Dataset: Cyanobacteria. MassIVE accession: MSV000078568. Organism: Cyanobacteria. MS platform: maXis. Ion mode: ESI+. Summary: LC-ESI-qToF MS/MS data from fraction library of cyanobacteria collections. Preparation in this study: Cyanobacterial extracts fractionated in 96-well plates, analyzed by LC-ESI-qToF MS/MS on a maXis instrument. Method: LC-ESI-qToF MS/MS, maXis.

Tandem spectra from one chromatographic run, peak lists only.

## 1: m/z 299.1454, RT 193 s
strong [25-60%]: 122.1023, 181.9863, 235.1322, 203.1072, 169.0531, 105.0696, 221.1173, 261.1082, 162.9765, 170.9656, 233.1588, 268.0453, 165.1300, 210.0521, 176.9342, 228.1505
very strong [>60%]: 297.1631, 176.9701

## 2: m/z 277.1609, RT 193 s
medium [5-25%]: 275.1568, 159.0869, 219.1360, 179.0793, 217.0841, 259.1326, 131.0823, 192.7788, 197.0530, 173.1008, 192.9962, 180.0477
strong [25-60%]: 135.0793, 201.0914, 203.1047, 175.0719, 192.9631
very strong [>60%]: 191.0684

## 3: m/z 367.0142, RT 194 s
weak [<5%]: 365.1342, 365.2285, 176.9709, 181.1225, 365.1998, 291.1956, 319.1464, 287.1615, 365.1748, 121.0641, 185.1217, 365.1891, 288.9009, 264.9681
medium [5-25%]: 290.0071, 292.0066
very strong [>60%]: 289.0036, 291.0020

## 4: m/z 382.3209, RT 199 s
medium [5-25%]: 305.1761, 305.2468, 277.2198, 137.0622, 199.1320, 322.2722, 323.2695, 204.1082, 176.9735, 174.9758, 380.2111, 223.1320, 349.1696, 248.1231, 95.0526, 206.0967, 140.0136
very strong [>60%]: 203.1032

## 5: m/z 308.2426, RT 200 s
medium [5-25%]: 250.1894, 207.1369, 137.0583, 193.1221, 146.0060, 183.0648, 306.1563, 152.9430, 151.0727, 247.1682, 230.0758, 217.1593, 221.0717, 123.0437, 223.1346, 233.1123
strong [25-60%]: 179.1071
very strong [>60%]: 249.1844

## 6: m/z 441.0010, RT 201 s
medium [5-25%]: 439.2520, 278.2450, 253.0896, 268.1402, 283.1129, 233.1179, 209.1534, 305.1097, 350.1070, 152.1165, 172.0787, 144.0932, 195.0571, 363.1213, 411.2010, 364.6589, 366.1692
very strong [>60%]: 438.9686

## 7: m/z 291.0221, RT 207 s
medium [5-25%]: 159.1145, 160.1334, 125.0959, 148.0352, 289.1389, 215.1435, 160.8085, 198.0732, 151.1288, 215.0951, 140.0840, 212.1543, 119.0907, 223.1276, 289.1755, 197.1164, 144.0931
very strong [>60%]: 289.0036

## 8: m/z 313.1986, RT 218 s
medium [5-25%]: 235.0834, 191.1053, 183.0430, 197.1891, 225.0828, 146.1044, 179.0904, 159.0844, 130.0794, 181.1952, 274.1171, 135.0840, 197.0434, 249.1535, 229.1316, 233.1224
strong [25-60%]: 233.1558
very strong [>60%]: 311.2191

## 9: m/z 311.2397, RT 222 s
strong [25-60%]: 294.1279, 254.1323, 258.0561, 291.1910, 247.1738, 152.9670, 100.9833, 195.0016, 205.1177, 127.0894, 265.0273, 191.1440, 255.0691, 191.1110, 155.0590, 173.0984, 178.0613
very strong [>60%]: 235.1309

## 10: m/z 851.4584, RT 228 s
weak [<5%]: 221.0346, 149.0978, 239.7353, 737.8549, 240.2378, 625.5859, 437.0621, 177.0562, 318.0791, 220.1065, 323.1285
medium [5-25%]: 439.1969, 453.1700, 435.1469, 436.2524, 352.1878
strong [25-60%]: 438.1980
very strong [>60%]: 437.1939

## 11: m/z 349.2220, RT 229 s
strong [25-60%]: 273.1409, 252.1437, 149.0565, 154.0519, 327.2053, 201.1099, 202.1198, 152.0380, 234.0898, 113.1169, 315.1505, 238.0988, 327.1585, 308.1251
very strong [>60%]: 347.2189, 317.1730, 347.1797, 261.1441

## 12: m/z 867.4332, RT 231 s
weak [<5%]: 383.1946, 456.1747, 503.0893, 585.3658, 454.2439, 210.2279, 452.2048, 305.1730, 428.8567, 431.2505, 534.8170, 626.9495, 248.1395, 327.1759
medium [5-25%]: 454.1721, 455.1711, 437.1924
very strong [>60%]: 453.1667
